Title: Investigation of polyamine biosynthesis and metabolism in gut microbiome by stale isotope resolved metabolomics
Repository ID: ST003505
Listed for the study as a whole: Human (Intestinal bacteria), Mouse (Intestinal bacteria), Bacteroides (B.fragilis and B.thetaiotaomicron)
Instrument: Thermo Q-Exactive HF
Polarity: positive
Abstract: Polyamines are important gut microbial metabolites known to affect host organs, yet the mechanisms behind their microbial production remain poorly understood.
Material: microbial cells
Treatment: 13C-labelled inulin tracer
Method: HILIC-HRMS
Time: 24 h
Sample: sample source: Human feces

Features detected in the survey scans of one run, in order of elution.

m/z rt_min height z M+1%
127.1117 9.39 3.5e5 - -
137.0594 9.39 2.8e5 - -
149.0446 9.39 2.6e5 - -
137.1324 9.39 2.5e5 - -
148.0136 9.39 2.1e5 - -
388.1272 9.39 2.0e5 - -
73.0654 9.42 2.5e6 - -
260.9995 9.42 2.4e6 - -
152.0737 9.42 2.3e6 - -
244.1653 9.42 2.1e6 1 12
116.1435 9.42 1.8e6 - -
193.0810 9.42 1.3e6 - -
219.0973 9.42 9.5e5 1 10
86.0605 9.42 6.8e5 - -
118.0820 9.42 6.6e5 - -
196.0910 9.42 4.9e5 - -
118.0828 9.42 4.6e5 - -
148.0665 9.42 4.5e5 - -
92.0621 9.42 3.4e5 - -
259.0922 9.42 3.1e5 - -
72.0815 9.42 2.9e5 - -
99.0808 9.42 2.8e5 - -
88.1125 9.42 2.7e5 - -
262.9953 9.42 2.3e5 - -
113.1075 9.42 2.3e5 - -
115.0755 9.42 2.3e5 - -
80.0501 9.42 2.0e6 - -
329.1736 9.42 1.1e6 - -
347.2032 9.42 2.1e5 - -
73.0655 9.48 1.2e6 - -
373.1713 9.50 2.0e5 - -
106.0501 9.50 1.6e6 - -
116.1436 9.50 1.3e6 - -
60.0452 9.50 1.0e6 - -
108.0842 9.50 6.8e5 - -
103.1250 9.50 6.6e5 - -
310.1757 9.50 6.3e5 - -
378.0783 9.50 4.0e5 - -
136.5893 9.50 2.8e5 - -
102.1215 9.50 2.4e5 - -
118.0933 9.50 2.4e5 - -
83.0497 9.50 2.4e5 - -
90.0918 9.50 2.0e5 - -
90.0554 9.53 1.2e6 - -
133.0858 9.54 1.8e6 - -
84.0449 9.54 1.7e6 - -
87.0445 9.54 1.0e6 - -
103.1250 9.54 5.5e5 - -
83.0609 9.54 2.1e5 - -
122.0997 9.54 2.0e5 - -
136.0513 9.55 4.8e5 - -
148.0546 9.55 4.0e5 - -
197.0943 9.55 3.0e5 - -
104.0709 9.57 2.1e6 - -
307.1495 9.57 2.4e5 - -
388.1271 9.57 2.0e5 - -
148.0541 9.58 3.4e5 - -
118.1200 9.58 2.7e5 - -
174.0670 9.59 1.8e6 - -
84.0449 9.59 1.4e6 - -
151.0703 9.59 1.1e6 - -
172.0602 9.59 8.1e5 1 18
194.0845 9.59 7.8e5 - -
309.1562 9.59 5.9e5 - -
209.9709 9.59 3.4e5 - -
195.0877 9.59 2.7e5 - -
262.0029 9.59 2.7e5 - -
123.1031 9.59 1.3e6 - -
136.0514 9.59 7.1e5 - -
338.1817 9.59 6.7e5 1 20
272.1713 9.59 3.5e5 - -
80.0501 9.63 2.0e6 - -
102.0553 9.63 1.6e6 - -
76.0399 9.63 1.5e6 - -
60.0452 9.63 5.5e5 - -
294.9848 9.63 3.0e5 - -
84.0449 9.63 1.7e6 - -
118.0825 9.63 6.4e5 1 7
118.0823 9.63 4.5e5 1 10
269.0257 9.63 2.5e5 - -
137.0592 9.63 2.2e5 - -
73.0655 9.67 2.3e6 1 5
203.1136 9.67 1.6e6 1 6
60.0452 9.67 1.3e6 - -
90.0465 9.67 1.3e6 1 10
138.0581 9.67 8.6e5 - -
221.0796 9.67 4.6e5 - -
107.0534 9.67 3.0e5 - -
219.0729 9.67 2.3e5 - -
106.0686 9.67 2.1e5 - -
90.0917 9.67 2.1e5 - -
83.0609 9.67 2.0e5 - -
118.1228 9.67 2.0e5 - -
216.0629 9.67 7.3e5 1 14
303.1772 9.67 4.4e5 - -
235.1309 9.67 2.7e5 - -
117.0912 9.67 2.0e5 - -
299.0362 9.70 2.5e5 - -
135.0665 9.70 5.5e5 - -
148.0683 9.70 3.3e5 - -
